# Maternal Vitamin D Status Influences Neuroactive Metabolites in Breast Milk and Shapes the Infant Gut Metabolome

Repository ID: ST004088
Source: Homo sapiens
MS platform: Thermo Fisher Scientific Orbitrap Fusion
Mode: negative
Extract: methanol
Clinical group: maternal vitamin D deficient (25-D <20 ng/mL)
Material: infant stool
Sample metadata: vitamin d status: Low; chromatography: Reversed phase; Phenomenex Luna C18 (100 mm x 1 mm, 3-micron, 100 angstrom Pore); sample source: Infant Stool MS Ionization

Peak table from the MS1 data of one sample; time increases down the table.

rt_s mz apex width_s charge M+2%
839 207.931 1.3e5 2 - -
840 291.181 1.1e5 9 1 4
840 145.051 4.1e4 2 - -
840 225.897 4.0e4 14 - -
840 331.970 2.4e4 11 - -
841 231.016 5.9e4 13 1 -
841 145.051 4.3e4 2 - -
842 207.931 1.2e5 9 - -
842 250.145 1.7e4 334 - -
843 112.985 5.8e4 2 - -
843 117.019 5.6e4 4 1 -
843 131.071 6.5e4 4 - -
843 232.009 3.2e4 13 - -
843 523.255 1.9e4 9 1 -
844 283.155 3.1e4 10 1 -
844 428.211 2.1e4 8 - -
845 145.931 1.3e5 4 - -
845 147.045 1.1e5 2 - -
845 509.269 2.0e4 9 1 -
845 121.029 4.9e4 2 - -
845 145.051 4.4e4 3 - -
846 117.929 4.1e4 7 - -
846 202.071 1.7e4 8 - -
846 131.071 6.4e4 2 - -
846 174.056 2.2e4 7 - -
847 145.931 1.2e5 8 - -
847 119.050 6.7e4 4 1 -
847 144.067 6.7e4 3 - -
847 295.013 2.9e4 8 - -
848 233.043 5.0e4 8 - -
848 264.981 4.2e4 8 1 45
848 145.051 4.0e4 3 - -
848 384.030 3.5e4 5 - -
848 331.118 1.8e4 6 1 -
849 272.024 8.8e4 13 1 6
849 119.050 7.4e4 5 1 -
849 131.071 5.8e4 3 - -
849 121.029 4.9e4 3 - -
849 144.067 7.0e4 10 - -
850 207.931 9.7e4 3 - -
850 112.986 6.4e4 5 - -
850 165.059 2.1e4 7 - -
850 165.060 2.3e4 2 - -
852 145.051 4.5e4 4 - -
852 317.114 4.4e4 10 1 -
853 273.125 1.7e4 8 - -
853 117.929 4.1e4 5 - -
854 117.019 5.8e4 15 - -
854 231.124 1.8e4 12 - -
854 207.931 1.1e5 5 1 -
855 202.072 2.0e4 7 - -
856 171.066 1.2e5 5 - -
856 112.985 6.3e4 2 - -
856 359.124 2.5e4 8 1 -
856 207.030 2.0e4 8 - -
858 288.127 2.5e4 8 1 -
859 361.223 5.0e4 11 - -
859 145.051 4.6e4 7 - -
859 348.989 7.0e4 8 - -
859 272.054 3.1e4 8 1 -
860 112.985 5.9e4 4 - -
860 127.076 2.5e4 10 - -
860 303.991 1.9e4 8 - -
860 145.931 1.3e5 6 - -
860 117.929 4.1e4 5 - -
860 216.030 2.0e4 23 - -
860 202.051 1.8e4 3 - -
861 144.992 2.1e4 88 - -
862 144.067 6.5e4 6 - -
862 103.040 3.6e4 5 - -
862 112.985 6.5e4 4 - -
862 117.019 6.1e4 5 - -
863 145.051 4.6e4 4 - -
863 202.051 2.9e4 3 - -
864 145.931 1.3e5 6 - -
864 207.931 1.1e5 2 - -
864 103.040 4.6e4 2 - -
864 360.239 4.5e4 8 - -
864 365.884 3.0e4 75 - -
864 275.114 2.7e4 8 1 -
865 144.067 7.3e4 10 - -
865 131.071 5.7e4 24 - -
865 165.056 5.5e4 11 - -
865 121.029 4.4e4 4 - -
865 117.929 4.2e4 2 - -
867 207.931 1.0e5 5 - -
867 117.929 4.1e4 2 - -
867 112.986 6.6e4 3 - -
867 117.019 5.5e4 7 - -
868 209.082 3.8e4 7 - -
869 185.082 3.5e4 466 - -
869 186.114 5.8e4 8 1 -
869 117.929 4.1e4 3 - -
870 245.139 5.9e4 13 1 -
870 487.285 1.9e4 12 - -
870 513.234 1.8e4 10 1 -
870 209.082 3.9e4 4 - -
870 469.281 3.8e4 9 - -
870 317.114 2.4e4 9 - -
870 402.249 1.8e4 14 - -
